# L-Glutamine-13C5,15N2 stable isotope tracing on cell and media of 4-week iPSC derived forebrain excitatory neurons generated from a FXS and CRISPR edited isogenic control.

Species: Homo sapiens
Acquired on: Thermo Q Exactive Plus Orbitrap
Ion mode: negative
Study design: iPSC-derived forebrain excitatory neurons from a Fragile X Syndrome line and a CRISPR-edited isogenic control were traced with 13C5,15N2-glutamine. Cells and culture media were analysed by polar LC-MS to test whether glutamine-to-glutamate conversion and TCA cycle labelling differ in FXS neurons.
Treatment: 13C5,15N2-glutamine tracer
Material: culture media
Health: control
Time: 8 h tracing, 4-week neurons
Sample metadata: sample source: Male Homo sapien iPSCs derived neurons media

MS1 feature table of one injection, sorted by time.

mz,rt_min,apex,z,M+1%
72.992,6.30,4.1e5,-,-
112.003,6.30,3.8e5,-,-
156.041,6.30,3.2e5,-,-
85.039,6.30,3.2e5,-,-
96.019,6.30,3.1e5,-,-
83.032,6.30,3.0e5,-,-
125.054,6.30,3.0e5,-,-
181.072,6.30,2.7e5,-,-
179.093,6.30,2.7e5,-,-
93.027,6.30,2.5e5,-,-
174.086,6.30,2.4e5,-,-
96.032,6.30,2.4e5,-,-
204.077,6.30,2.4e5,-,-
126.066,6.30,2.4e5,-,-
178.081,6.30,2.1e5,-,-
234.063,6.30,2.0e5,-,-
96.968,6.30,2.0e5,-,-
236.079,6.30,1.9e5,-,-
219.052,6.30,1.9e5,-,-
110.071,6.30,1.8e5,-,-
173.065,6.30,1.8e5,-,-
178.025,6.30,1.7e5,-,-
165.030,6.30,1.6e5,-,-
197.046,6.30,1.6e5,-,-
255.132,6.30,1.4e5,-,-
297.153,6.30,1.4e5,-,-
76.969,6.35,7.5e5,-,-
162.959,6.35,2.5e5,-,-
205.109,6.37,2.5e5,-,-
271.132,6.37,2.5e5,-,-
102.055,6.37,2.1e5,-,-
214.092,6.37,1.8e5,-,-
295.095,6.37,1.5e5,-,-
240.108,6.37,1.5e5,-,-
326.138,6.37,1.4e5,-,-
95.979,6.39,3.2e5,-,-
106.036,6.39,3.0e5,-,-
205.159,6.39,2.2e5,-,-
226.996,6.39,2.0e5,-,-
254.015,6.39,1.8e5,-,-
265.148,6.39,1.4e5,-,-
121.087,6.42,3.8e5,-,-
232.925,6.42,2.3e5,-,-
298.142,6.42,1.4e5,-,-
292.132,6.44,1.6e5,-,-
164.057,6.47,4.3e5,-,-
162.041,6.47,2.4e5,-,-
115.058,6.47,1.6e5,-,-
297.122,6.47,1.4e5,-,-
171.138,6.49,2.3e5,-,-
99.007,6.49,2.1e5,-,-
317.100,6.49,1.4e5,-,-
119.072,6.51,2.7e5,-,-
106.004,6.51,2.0e5,-,-
254.015,6.51,1.9e5,-,-
199.073,6.54,1.1e6,-,-
100.039,6.54,1.0e6,-,-
217.073,6.54,9.6e5,-,-
213.078,6.54,8.2e5,-,-
148.062,6.54,8.0e5,-,-
218.104,6.54,6.3e5,-,-
115.050,6.54,6.3e5,-,-
155.045,6.54,6.2e5,-,-
141.030,6.54,6.2e5,-,-
172.070,6.54,6.1e5,-,-
192.077,6.54,6.1e5,-,-
93.044,6.54,5.1e5,-,-
106.035,6.54,4.7e5,-,-
129.030,6.54,4.1e5,-,-
176.065,6.54,4.1e5,-,-
215.105,6.54,3.9e5,-,-
132.029,6.54,3.8e5,-,-
134.046,6.54,3.5e5,-,-
166.025,6.54,3.1e5,-,-
181.073,6.54,3.0e5,-,-
160.087,6.54,2.8e5,-,-
217.109,6.54,2.8e5,-,-
188.065,6.54,2.7e5,-,-
274.095,6.54,2.4e5,-,-
195.088,6.54,2.4e5,-,-
291.112,6.54,1.8e5,-,-
106.075,6.54,1.8e5,-,-
229.120,6.54,1.6e5,-,-
233.079,6.54,1.6e5,-,-
244.103,6.54,1.6e5,-,-
224.094,6.56,7.1e5,-,-
251.105,6.56,6.0e5,-,-
281.116,6.56,4.0e5,-,-
270.100,6.56,3.2e5,-,-
284.090,6.56,2.3e5,-,-
305.127,6.56,2.3e5,-,-
307.106,6.56,2.1e5,-,-
310.143,6.56,2.0e5,-,-
327.133,6.56,1.8e5,-,-
245.068,6.56,1.8e5,-,-
251.069,6.56,1.8e5,-,-
224.069,6.56,1.7e5,-,-
268.121,6.56,1.6e5,-,-
225.053,6.56,1.6e5,-,-
242.080,6.56,1.6e5,-,-
